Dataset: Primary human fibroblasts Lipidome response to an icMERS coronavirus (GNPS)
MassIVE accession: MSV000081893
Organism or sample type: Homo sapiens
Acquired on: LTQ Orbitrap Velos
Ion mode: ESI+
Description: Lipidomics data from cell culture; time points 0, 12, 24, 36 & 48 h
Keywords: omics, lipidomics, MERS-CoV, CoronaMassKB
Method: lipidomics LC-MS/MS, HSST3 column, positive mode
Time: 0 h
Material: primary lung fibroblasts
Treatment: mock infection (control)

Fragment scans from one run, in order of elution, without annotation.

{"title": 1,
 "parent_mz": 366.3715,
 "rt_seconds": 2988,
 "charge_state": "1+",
 "productMz": [97.1135, 125.0335, 142.1056, 156.0949, 170.1975, 184.1737, 198.1791, 212.2056, 226.2307, 240.2411, 254.2778, 268.3353, 282.3383, 296.3093, 310.3625, 324.3301, 348.3422, 349.3730],
 "h": [9, 5, 5, 7, 12, 15, 30, 44, 63, 89, 87, 90, 100, 93, 81, 21, 25, 10]}

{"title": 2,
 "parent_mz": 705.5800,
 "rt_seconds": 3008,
 "productMz": [184.0237, 184.9995, 186.0175, 686.6023, 687.6437],
 "h": [100, 23, 9, 5, 14]}

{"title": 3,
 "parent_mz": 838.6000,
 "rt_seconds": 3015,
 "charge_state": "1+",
 "productMz": [651.7192, 652.6443, 653.6393, 654.5433, 697.6218, 740.7356, 780.6166, 820.7611],
 "h": [7, 11, 100, 2, 17, 2, 4, 6]}

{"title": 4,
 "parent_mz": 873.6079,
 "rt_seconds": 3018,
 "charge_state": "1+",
 "productMz": [607.5846, 608.3871, 633.4521, 756.6696, 801.6663, 841.7144, 842.5531],
 "h": [100, 2, 7, 11, 6, 93, 2]}

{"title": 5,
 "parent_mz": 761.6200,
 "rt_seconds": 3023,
 "productMz": [184.0656, 185.0844, 281.0491, 282.0810, 283.0667, 504.3463, 505.2098, 506.2182, 523.3883, 575.3674, 576.6264, 589.6744, 620.6703, 633.1104, 703.6349, 729.8337, 743.6947, 744.7784],
 "h": [100, 18, 7, 9, 4, 6, 6, 8, 3, 3, 27, 3, 4, 6, 10, 3, 14, 6]}

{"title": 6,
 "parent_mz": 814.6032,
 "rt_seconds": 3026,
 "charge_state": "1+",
 "productMz": [184.0729, 232.9983, 269.2774, 283.2359, 529.5100, 627.6622, 628.7252, 629.6466, 630.7031, 673.6422, 703.5905, 716.6571, 754.6625, 755.6426, 756.6086, 782.8698, 796.7328, 797.7423],
 "h": [13, 3, 3, 54, 3, 33, 19, 100, 3, 37, 5, 4, 3, 15, 9, 3, 17, 12]}

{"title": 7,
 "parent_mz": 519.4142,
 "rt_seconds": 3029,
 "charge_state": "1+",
 "productMz": [195.0617, 281.0690, 336.3503, 351.3898, 377.4073, 379.3321, 393.4131, 417.4583, 431.4543, 443.3376, 449.5003, 461.4885, 463.4916, 473.5153, 483.7030, 489.5459, 501.4527, 502.4523],
 "h": [3, 4, 3, 3, 3, 3, 3, 5, 3, 5, 2, 11, 9, 5, 7, 3, 100, 12]}

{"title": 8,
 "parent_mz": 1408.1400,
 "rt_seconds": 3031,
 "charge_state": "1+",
 "productMz": [686.6980, 703.6753, 704.6599, 705.6555, 706.2822, 717.7041, 718.7174, 886.7266, 887.7667, 888.7493],
 "h": [3, 67, 100, 45, 2, 2, 4, 33, 73, 43]}

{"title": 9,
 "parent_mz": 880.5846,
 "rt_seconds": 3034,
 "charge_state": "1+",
 "productMz": [184.0189, 556.7097, 589.5355, 614.5973, 623.9083, 624.6461, 625.5472, 697.6923, 768.8252, 804.7450, 820.8092, 821.6334, 822.4944, 828.6102, 848.6565, 862.6108, 863.2953, 864.8586],
 "h": [52, 4, 4, 9, 6, 5, 100, 5, 7, 5, 14, 30, 5, 6, 12, 14, 4, 4]}

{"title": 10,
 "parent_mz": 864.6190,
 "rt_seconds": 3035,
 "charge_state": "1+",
 "productMz": [309.3084, 521.6467, 523.6783, 526.5789, 539.5623, 599.7579, 673.0500, 680.6764, 734.6431, 767.7373, 780.6051, 789.8127, 805.6461, 807.5822, 829.7765, 833.6885, 847.7205, 848.6420],
 "h": [10, 18, 11, 10, 9, 14, 12, 50, 27, 9, 13, 11, 8, 85, 9, 89, 100, 36]}

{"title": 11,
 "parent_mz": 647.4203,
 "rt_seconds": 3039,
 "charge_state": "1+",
 "productMz": [479.2333, 535.2957, 591.3580, 647.4207],
 "h": [7, 56, 100, 87]}

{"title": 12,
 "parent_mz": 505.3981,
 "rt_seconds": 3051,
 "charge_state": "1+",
 "productMz": [239.3023, 248.3131, 251.2689, 263.2966, 281.2184, 337.2841, 417.2353, 418.6848, 429.4049, 445.4432, 448.5208, 449.4745, 459.5571, 461.4478, 469.5028, 475.4967, 487.5010, 488.5489],
 "h": [6, 4, 4, 4, 6, 4, 4, 5, 3, 5, 6, 14, 12, 5, 11, 66, 100, 11]}
